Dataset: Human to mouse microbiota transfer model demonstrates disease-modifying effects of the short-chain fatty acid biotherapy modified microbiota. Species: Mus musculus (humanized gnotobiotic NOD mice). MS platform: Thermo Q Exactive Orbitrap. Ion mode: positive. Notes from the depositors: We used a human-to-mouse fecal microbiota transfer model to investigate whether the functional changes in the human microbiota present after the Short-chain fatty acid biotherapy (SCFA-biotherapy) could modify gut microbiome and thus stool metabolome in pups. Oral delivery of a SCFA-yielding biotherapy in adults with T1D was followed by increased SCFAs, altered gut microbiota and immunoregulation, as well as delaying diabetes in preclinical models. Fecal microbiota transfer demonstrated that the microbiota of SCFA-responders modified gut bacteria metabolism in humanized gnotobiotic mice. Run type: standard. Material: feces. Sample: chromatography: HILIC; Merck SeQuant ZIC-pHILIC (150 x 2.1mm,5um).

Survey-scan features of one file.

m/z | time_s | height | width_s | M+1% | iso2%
239.1061 | 546 | 1.9e5 | 20 | - | -
114.0665 | 546 | 1.2e5 | 11 | - | -
189.1238 | 547 | 4.4e5 | 27 | - | -
90.0914 | 547 | 2.7e5 | 32 | - | -
800.8143 | 547 | 1.9e5 | 6 | - | -
193.0971 | 549 | 3.6e5 | 15 | - | -
184.9204 | 549 | 2.9e5 | 56 | - | -
256.0595 | 549 | 2.4e5 | 34 | - | -
165.0546 | 549 | 1.9e5 | 22 | - | -
346.0914 | 549 | 1.9e5 | 7 | - | -
116.1072 | 549 | 1.5e5 | 6 | - | -
250.8921 | 549 | 3.5e5 | 80 | - | -
96.9575 | 549 | 1.8e5 | 12 | - | -
456.3538 | 549 | 1.8e5 | 11 | - | -
151.1161 | 551 | 5.2e5 | 16 | - | -
128.9494 | 551 | 3.0e5 | 13 | - | -
462.8498 | 551 | 2.4e5 | 6 | - | -
212.9362 | 551 | 2.3e5 | 35 | - | -
209.1653 | 551 | 2.1e5 | 29 | - | -
120.0385 | 552 | 4.1e5 | 17 | - | -
158.0440 | 552 | 4.1e5 | 14 | - | -
100.1120 | 552 | 3.4e5 | 18 | - | -
373.2589 | 552 | 2.7e5 | 13 | - | -
296.0521 | 552 | 2.5e5 | 12 | - | -
92.0425 | 552 | 1.9e5 | 25 | - | -
632.8470 | 553 | 2.9e5 | 12 | - | -
192.0520 | 554 | 3.4e5 | 9 | - | -
548.8658 | 556 | 3.0e5 | 18 | - | -
308.8863 | 556 | 2.9e5 | 20 | - | -
446.8469 | 556 | 2.9e5 | 56 | - | -
186.1243 | 556 | 2.9e5 | 51 | - | -
109.0508 | 556 | 2.8e5 | 17 | - | -
195.1023 | 557 | 2.1e5 | 18 | - | -
112.0870 | 558 | 7.5e5 | 130 | - | -
160.0618 | 558 | 5.3e5 | 12 | - | -
331.7555 | 558 | 3.8e5 | 20 | - | -
205.0712 | 559 | 2.9e5 | 26 | - | -
184.9206 | 559 | 2.6e5 | 33 | - | -
142.0867 | 559 | 2.2e5 | 65 | - | -
355.2229 | 560 | 5.0e5 | 39 | - | -
114.0915 | 560 | 3.4e5 | 67 | - | -
296.0521 | 560 | 3.2e5 | 25 | - | -
177.0886 | 560 | 3.0e5 | 9 | - | -
131.1181 | 560 | 2.7e5 | 21 | - | -
142.1169 | 561 | 4.7e5 | 27 | - | -
313.1758 | 561 | 2.5e5 | 11 | - | -
212.9361 | 561 | 2.3e5 | 34 | - | -
227.1877 | 561 | 2.1e5 | 6 | - | -
96.9574 | 561 | 1.6e5 | 47 | - | -
252.9285 | 562 | 4.7e5 | 32 | - | -
207.1597 | 562 | 3.0e5 | 73 | - | -
290.8850 | 562 | 1.8e5 | 7 | - | -
300.2046 | 563 | 7.6e5 | 39 | 36 | -
238.1441 | 563 | 1.9e5 | 25 | - | -
182.0927 | 563 | 1.6e5 | 8 | - | -
375.2395 | 564 | 5.9e5 | 37 | - | -
184.1451 | 564 | 2.0e5 | 7 | - | -
395.2158 | 565 | 5.2e5 | 41 | - | -
388.2530 | 565 | 4.4e5 | 61 | - | -
88.0757 | 565 | 3.2e5 | 29 | - | -
462.3507 | 565 | 3.1e5 | 12 | - | -
192.0522 | 565 | 2.2e5 | 12 | - | -
362.0231 | 565 | 1.9e5 | 24 | - | -
199.2173 | 565 | 1.7e5 | 41 | - | -
340.2262 | 566 | 2.3e5 | 14 | - | -
372.2498 | 566 | 1.9e5 | 7 | - | -
198.1858 | 566 | 1.8e5 | 12 | - | -
165.0549 | 567 | 2.2e5 | 31 | - | -
486.8662 | 567 | 2.2e5 | 31 | - | -
342.2658 | 567 | 1.9e5 | 19 | - | -
456.1624 | 567 | 1.9e5 | 11 | - | -
210.1970 | 567 | 1.8e5 | 40 | - | -
228.1231 | 567 | 1.7e5 | 42 | - | -
179.1072 | 567 | 1.2e5 | 34 | - | -
246.0665 | 567 | 1.2e5 | 16 | - | -
229.1550 | 568 | 2.0e5 | 17 | - | -
193.0954 | 568 | 1.7e5 | 32 | - | -
213.1781 | 568 | 1.4e5 | 25 | - | -
302.8997 | 568 | 1.4e5 | 14 | - | -
307.2131 | 568 | 1.1e5 | 37 | - | -
334.8702 | 568 | 1.1e5 | 24 | - | -
219.1749 | 568 | 1.1e5 | 25 | - | -
212.0624 | 569 | 2.6e5 | 11 | - | -
150.0271 | 569 | 1.4e5 | 34 | - | -
148.0605 | 569 | 1.4e5 | 14 | - | -
212.1229 | 570 | 2.1e5 | 38 | - | -
136.0193 | 570 | 1.6e5 | 6 | - | -
373.1847 | 570 | 1.1e5 | 14 | - | -
258.1701 | 571 | 2.2e5 | 15 | - | -
800.8113 | 571 | 1.5e5 | 22 | - | -
149.1176 | 571 | 1.2e5 | 24 | - | -
356.8565 | 571 | 1.1e5 | 19 | - | -
136.0729 | 572 | 3.6e5 | 6 | - | -
318.1704 | 572 | 3.5e5 | 35 | - | -
472.3792 | 572 | 1.2e5 | 12 | - | -
227.0380 | 573 | 2.7e5 | 36 | - | -
231.1343 | 573 | 1.4e5 | 34 | - | -
239.1500 | 573 | 1.1e5 | 36 | - | -
136.0795 | 574 | 2.3e5 | 4 | - | -
405.1995 | 574 | 1.8e5 | 38 | - | -
